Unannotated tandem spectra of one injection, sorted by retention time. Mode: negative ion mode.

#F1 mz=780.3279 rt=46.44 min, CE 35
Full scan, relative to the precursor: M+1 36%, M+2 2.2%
mz_array = { 407.4061, 431.1783, 498.9360, 501.1350, 609.1193, 686.8938, 690.7998, 745.4182, 757.3950, 761.4361, 762.4717 };
intensity_array = { 57, 1000, 57, 123, 111, 90, 62, 196, 134, 73, 347 };

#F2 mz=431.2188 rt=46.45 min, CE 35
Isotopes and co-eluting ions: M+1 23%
mz_array = { 152.9924, 170.9923 };
intensity_array = { 1000, 81 };

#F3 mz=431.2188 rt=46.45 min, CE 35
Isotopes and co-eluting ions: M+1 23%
mz_array = { 152.9832, 154.0698, 171.0185 };
intensity_array = { 1000, 85, 84 };

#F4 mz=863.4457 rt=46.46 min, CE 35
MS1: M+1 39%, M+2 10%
mz_array = { 431.2009, 511.1997 };
intensity_array = { 1000, 65 };

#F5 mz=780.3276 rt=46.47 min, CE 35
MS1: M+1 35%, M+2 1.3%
mz_array = { 282.1619, 348.1176, 431.3272, 533.0037, 600.2089, 630.1222, 759.4368, 764.4213 };
intensity_array = { 30, 30, 1000, 72, 51, 45, 63, 51 };

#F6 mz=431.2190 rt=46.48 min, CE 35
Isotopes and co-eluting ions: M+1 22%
mz_array = { 152.9734, 171.0501 };
intensity_array = { 1000, 78 };

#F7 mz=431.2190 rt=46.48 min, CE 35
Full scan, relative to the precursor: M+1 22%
mz_array = { 152.9455, 154.0669, 171.0631 };
intensity_array = { 1000, 172, 100 };

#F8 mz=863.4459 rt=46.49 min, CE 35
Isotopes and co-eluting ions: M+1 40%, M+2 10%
mz_array = { 431.1456, 511.2375 };
intensity_array = { 1000, 52 };

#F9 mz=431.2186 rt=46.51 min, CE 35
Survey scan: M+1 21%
mz_array = { 152.9941, 170.9473 };
intensity_array = { 1000, 68 };

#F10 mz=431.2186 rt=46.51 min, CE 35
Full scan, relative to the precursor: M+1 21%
mz_array = { 153.0046, 154.0815, 171.0639 };
intensity_array = { 1000, 160, 71 };

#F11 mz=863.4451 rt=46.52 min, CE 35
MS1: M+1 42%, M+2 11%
mz_array = { 431.1360, 511.1273 };
intensity_array = { 1000, 68 };

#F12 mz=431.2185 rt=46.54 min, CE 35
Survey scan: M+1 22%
mz_array = { 152.9988, 171.0301 };
intensity_array = { 1000, 80 };

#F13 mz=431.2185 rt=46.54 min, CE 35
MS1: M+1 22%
mz_array = { 151.0482, 152.9475, 154.0531, 171.0212 };
intensity_array = { 21, 1000, 163, 85 };

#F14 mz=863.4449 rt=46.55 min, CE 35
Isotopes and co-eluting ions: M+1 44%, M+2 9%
mz_array = { 431.1540, 511.1515 };
intensity_array = { 1000, 70 };

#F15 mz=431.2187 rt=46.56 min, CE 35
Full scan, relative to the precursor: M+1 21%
mz_array = { 152.9732, 171.0287 };
intensity_array = { 1000, 70 };

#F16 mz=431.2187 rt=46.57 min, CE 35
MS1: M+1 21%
mz_array = { 152.9942, 154.0516, 170.9979 };
intensity_array = { 1000, 172, 96 };

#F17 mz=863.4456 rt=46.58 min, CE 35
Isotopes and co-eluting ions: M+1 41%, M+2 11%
mz_array = { 431.2615, 511.3170 };
intensity_array = { 1000, 49 };

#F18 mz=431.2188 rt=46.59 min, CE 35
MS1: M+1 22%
mz_array = { 152.9856, 170.9871 };
intensity_array = { 1000, 83 };

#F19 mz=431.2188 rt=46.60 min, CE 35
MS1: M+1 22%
mz_array = { 152.9908, 154.0098, 170.9620, 172.1044 };
intensity_array = { 1000, 169, 102, 20 };

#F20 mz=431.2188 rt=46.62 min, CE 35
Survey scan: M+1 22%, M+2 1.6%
mz_array = { 153.0004, 171.1145 };
intensity_array = { 1000, 82 };

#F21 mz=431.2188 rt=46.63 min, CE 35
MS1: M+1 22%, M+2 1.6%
mz_array = { 152.9685, 154.0620, 170.9466 };
intensity_array = { 1000, 155, 79 };

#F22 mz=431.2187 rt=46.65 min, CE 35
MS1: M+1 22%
mz_array = { 153.0060, 171.0671 };
intensity_array = { 1000, 82 };

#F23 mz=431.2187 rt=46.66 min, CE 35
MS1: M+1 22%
mz_array = { 153.0202, 153.9983, 171.0694 };
intensity_array = { 1000, 177, 80 };

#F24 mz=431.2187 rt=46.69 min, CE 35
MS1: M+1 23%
mz_array = { 151.0630, 152.9475, 154.0142, 171.0675 };
intensity_array = { 21, 1000, 185, 77 };

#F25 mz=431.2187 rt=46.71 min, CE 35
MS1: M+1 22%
mz_array = { 153.0046, 170.9925 };
intensity_array = { 1000, 87 };

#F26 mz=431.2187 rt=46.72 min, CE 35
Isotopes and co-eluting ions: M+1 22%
mz_array = { 152.9869, 154.0458, 170.9932, 172.0789 };
intensity_array = { 1000, 140, 86, 25 };

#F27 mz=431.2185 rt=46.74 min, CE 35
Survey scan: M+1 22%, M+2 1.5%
mz_array = { 152.9843, 171.0667 };
intensity_array = { 1000, 87 };

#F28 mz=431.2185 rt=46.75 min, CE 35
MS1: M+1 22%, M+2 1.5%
mz_array = { 152.9639, 154.0114, 171.1107 };
intensity_array = { 1000, 186, 71 };

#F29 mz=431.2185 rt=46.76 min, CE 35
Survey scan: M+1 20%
mz_array = { 152.9974, 171.0374 };
intensity_array = { 1000, 75 };

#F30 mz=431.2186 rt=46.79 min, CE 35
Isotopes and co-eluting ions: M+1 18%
mz_array = { 152.9781, 171.0922 };
intensity_array = { 1000, 87 };

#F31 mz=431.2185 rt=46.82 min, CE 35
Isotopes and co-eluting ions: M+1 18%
mz_array = { 152.9867, 171.0693 };
intensity_array = { 1000, 81 };

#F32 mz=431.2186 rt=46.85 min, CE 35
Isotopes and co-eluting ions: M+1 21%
mz_array = { 153.0198, 171.0425 };
intensity_array = { 1000, 72 };

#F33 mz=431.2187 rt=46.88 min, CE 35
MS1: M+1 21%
mz_array = { 153.0176, 171.0245 };
intensity_array = { 1000, 77 };

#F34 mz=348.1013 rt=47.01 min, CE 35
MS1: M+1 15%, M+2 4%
mz_array = { 207.0596, 304.0531 };
intensity_array = { 1000, 874 };

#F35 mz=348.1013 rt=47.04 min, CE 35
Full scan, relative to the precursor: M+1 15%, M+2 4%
mz_array = { 207.0643, 304.0569 };
intensity_array = { 1000, 834 };

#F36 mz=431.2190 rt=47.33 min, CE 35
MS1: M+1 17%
mz_array = { 152.9473, 171.1281 };
intensity_array = { 1000, 83 };

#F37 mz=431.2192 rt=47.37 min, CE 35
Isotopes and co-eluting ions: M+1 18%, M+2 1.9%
mz_array = { 152.9896, 171.1118 };
intensity_array = { 1000, 70 };

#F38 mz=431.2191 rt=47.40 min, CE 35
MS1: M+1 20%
mz_array = { 153.0095, 171.0284 };
intensity_array = { 1000, 77 };

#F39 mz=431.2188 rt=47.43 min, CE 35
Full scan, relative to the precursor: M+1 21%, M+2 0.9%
mz_array = { 153.0206, 171.0656 };
intensity_array = { 1000, 70 };

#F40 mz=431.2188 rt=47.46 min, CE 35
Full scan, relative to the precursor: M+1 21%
mz_array = { 152.9876, 170.9966 };
intensity_array = { 1000, 73 };

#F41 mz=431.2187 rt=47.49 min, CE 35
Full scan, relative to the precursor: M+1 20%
mz_array = { 153.0198, 171.0657 };
intensity_array = { 1000, 83 };

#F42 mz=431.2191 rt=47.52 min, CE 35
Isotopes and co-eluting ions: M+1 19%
mz_array = { 153.0064, 171.0352 };
intensity_array = { 1000, 72 };

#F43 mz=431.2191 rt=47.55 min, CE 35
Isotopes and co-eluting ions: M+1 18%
mz_array = { 152.9976, 171.0592 };
intensity_array = { 1000, 89 };

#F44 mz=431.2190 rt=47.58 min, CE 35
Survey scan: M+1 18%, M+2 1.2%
mz_array = { 152.9729, 171.0844 };
intensity_array = { 1000, 72 };

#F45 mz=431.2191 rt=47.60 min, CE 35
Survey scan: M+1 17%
mz_array = { 152.9649, 171.0356 };
intensity_array = { 1000, 69 };

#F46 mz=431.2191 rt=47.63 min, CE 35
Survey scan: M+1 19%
mz_array = { 153.0095, 171.0355 };
intensity_array = { 1000, 81 };

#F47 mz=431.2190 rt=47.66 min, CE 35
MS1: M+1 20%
mz_array = { 152.9946, 171.0800 };
intensity_array = { 1000, 81 };

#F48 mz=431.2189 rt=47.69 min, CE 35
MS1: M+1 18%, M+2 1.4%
mz_array = { 152.9618, 170.9730 };
intensity_array = { 1000, 87 };

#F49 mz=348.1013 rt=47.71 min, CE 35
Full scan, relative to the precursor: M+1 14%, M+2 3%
mz_array = { 207.1037, 304.0555 };
intensity_array = { 1000, 776 };

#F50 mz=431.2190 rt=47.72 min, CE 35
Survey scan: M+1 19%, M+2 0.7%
mz_array = { 152.9609, 171.0527 };
intensity_array = { 1000, 64 };

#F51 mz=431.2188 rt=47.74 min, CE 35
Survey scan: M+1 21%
mz_array = { 152.9771, 171.0046 };
intensity_array = { 1000, 74 };

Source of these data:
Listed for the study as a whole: Jatropha curcas, blank sample
MS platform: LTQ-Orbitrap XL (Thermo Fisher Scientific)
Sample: isolate: KDRI2022_SE15_JC0002; dev stage: stage 2; organism: Jatropha curcas; tissue: fruit
Study: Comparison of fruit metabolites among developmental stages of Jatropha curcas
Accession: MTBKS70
